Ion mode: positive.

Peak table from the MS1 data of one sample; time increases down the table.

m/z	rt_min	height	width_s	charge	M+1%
141.983	14.35	4.6e1	13	-	-
241.875	14.35	1.4e1	6	-	-
552.515	14.36	1.4e1	4	-	-
613.170	14.37	4.3e1	9	-	-
243.875	14.38	4.3e1	3	-	-
580.546	14.38	1.6e1	4	-	-
557.256	14.38	1.5e1	4	-	-
487.329	14.38	1.3e1	5	-	-
184.983	14.38	6.5e1	17	-	-
245.875	14.38	3.2e1	7	-	-
271.084	14.39	2.4e1	3	-	-
115.970	14.39	2.2e1	4	-	-
140.998	14.40	4.3e1	12	-	-
443.305	14.41	1.5e1	7	-	-
113.019	14.42	3.6e1	32	-	-
243.878	14.43	6.0e1	4	-	-
143.960	14.44	5.0e1	9	-	-
186.983	14.44	3.3e1	3	-	-
100.015	14.44	1.6e1	5	-	-
536.151	14.44	1.3e1	5	-	-
540.166	14.45	3.5e1	4	-	-
101.075	14.45	2.8e1	11	-	-
467.238	14.45	2.5e1	3	-	-
618.541	14.45	1.7e1	6	-	-
779.486	14.45	1.5e1	5	-	-
355.260	14.46	1.4e1	3	-	-
574.479	14.46	1.4e1	5	-	-
284.897	14.48	1.6e1	3	-	-
331.273	14.49	1.8e1	5	-	-
622.587	14.49	1.4e1	3	-	-
352.306	14.49	3.4e1	6	-	-
290.596	14.49	3.3e1	3	-	-
578.528	14.49	1.8e1	6	-	-
543.157	14.49	1.8e1	6	-	-
117.967	14.49	1.4e1	7	-	-
141.960	14.50	2.1e1	6	-	-
966.439	14.51	2.3e1	4	-	-
607.133	14.51	2.0e1	5	-	-
608.565	14.51	1.5e1	4	-	-
506.434	14.52	1.7e1	4	-	-
